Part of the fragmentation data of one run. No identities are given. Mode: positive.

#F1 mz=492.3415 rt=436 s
TALL: 320.3289, 338.3413
MEDIUM: 98.9868, 121.1010, 133.0887, 140.0669, 167.0772, 205.1291, 244.2712, 264.2710, 291.1713, 291.1951, 293.2168, 299.2036, 311.2711, 321.3383, 322.2127, 337.2036, 339.3489, 354.6651, 363.1677, 385.8149

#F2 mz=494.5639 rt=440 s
TALL: 494.5637
MEDIUM: 184.0694, 270.3123, 283.1447, 293.2475
SHORT: 133.0818, 147.1163, 221.0890, 226.1211, 237.2240, 270.8617, 283.1681, 291.2732, 297.0552, 298.9459, 322.3425, 323.3628, 335.1750, 342.3641, 353.0947, 440.2371, 478.4887

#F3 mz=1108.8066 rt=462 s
TALL: 780.5511, 781.5521
MEDIUM: 117.0923, 475.2220, 544.7373, 605.5880, 695.2332, 718.5762, 721.4672, 728.5535, 756.5394, 757.5298, 758.5903, 760.5947, 780.4931, 780.6382, 782.5593, 783.5875, 794.6007, 805.5703, 806.5751, 810.6144

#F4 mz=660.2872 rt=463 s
TALL: 199.1322, 267.1254, 323.1855, 324.2030, 520.5060, 521.5305, 660.2861
MEDIUM: 184.0741, 197.1875, 249.9894, 265.2929, 291.2268, 293.1758, 307.1465, 331.2560, 347.2582, 375.3063, 466.2301, 471.2426, 488.2843, 652.7824, 656.3372

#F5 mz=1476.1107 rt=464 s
TALL: 758.5651, 759.5705, 760.5721
MEDIUM: 184.0683, 366.1440, 440.2369, 579.5236, 670.3495, 703.5707, 758.0389, 758.7067, 759.1886, 759.7008, 760.6389, 761.5842, 797.5453, 799.8655, 807.5632, 842.6017, 845.7493, 1253.8824, 1318.7526

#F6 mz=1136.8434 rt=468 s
TALL: 780.5469, 781.5496, 782.5651
MEDIUM: 184.0719, 366.1483, 505.3464, 757.5455, 758.5627, 759.5563, 760.5692, 780.6439, 783.5622, 783.6757, 784.5541, 810.5955, 940.6168
SHORT: 292.0976, 335.2072, 425.2843, 503.5061, 779.8541, 807.5849

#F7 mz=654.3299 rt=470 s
TALL: 267.1202, 323.1825, 581.2393, 582.2422, 637.3036, 638.3143
MEDIUM: 163.1158, 219.1697, 259.1693, 264.2669, 282.2701, 285.1406, 337.1975, 366.1537, 379.2521, 393.0798, 415.1769, 433.1839, 471.2350, 527.3008, 583.2380, 639.3136

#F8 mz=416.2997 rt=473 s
TALL: 125.0592, 135.0442, 153.0535, 171.0637
MEDIUM: 107.0483, 125.0014, 152.9496, 154.0574, 155.0884, 159.0318, 172.0702, 172.1041, 173.0573, 181.1460, 184.0760, 189.0750, 227.1227, 264.2650, 265.2673, 301.2116, 334.0842, 398.3785

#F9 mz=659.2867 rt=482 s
TALL: 659.2812
MEDIUM: 111.0739, 139.0589, 144.0677, 173.1146, 177.1207, 253.1927, 264.2915, 289.1362, 333.2415, 336.1726, 337.2048, 343.2213, 347.2676, 351.2217, 353.2661, 395.3527, 419.2027, 502.5524, 504.3543, 520.5141, 521.4695

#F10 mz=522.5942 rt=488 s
TALL: 522.5933
MEDIUM: 184.0726, 338.2824
SHORT: 97.0287, 133.0862, 155.0115, 174.1623, 233.0813, 239.1964, 252.1531, 254.1836, 255.0717, 264.1125, 265.2553, 270.3091, 379.2598, 459.7203, 462.3580, 503.1898, 504.3453, 514.9536, 519.6917

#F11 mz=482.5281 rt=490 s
TALL: 254.2828, 480.5131, 482.5275
MEDIUM: 100.0774, 111.0823, 121.1031, 133.1093, 197.1067, 226.2552, 230.2516, 234.0779, 258.2862, 283.2784, 296.3258, 324.3249, 325.2312, 337.3546, 339.2961, 341.2972, 391.9887, 464.5113, 465.5266

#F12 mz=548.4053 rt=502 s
TALL: 376.3927, 377.3876
MEDIUM: 97.0621, 98.9848, 124.0188, 133.0657, 140.1534, 155.0120, 157.0849, 179.0678, 185.0891, 209.1245, 237.1350, 253.0251, 277.1559, 341.2944, 394.4037, 395.4023, 435.2752, 489.3174, 503.3728, 548.4048

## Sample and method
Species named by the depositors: Pseudomonas aeruginosa group
Instrument: maXis
Study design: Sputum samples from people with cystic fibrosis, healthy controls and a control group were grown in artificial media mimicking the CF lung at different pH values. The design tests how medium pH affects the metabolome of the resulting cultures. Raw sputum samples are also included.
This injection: material: sputum (uncultured); health: cystic fibrosis
Data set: WinCF pH Experiments
Accession: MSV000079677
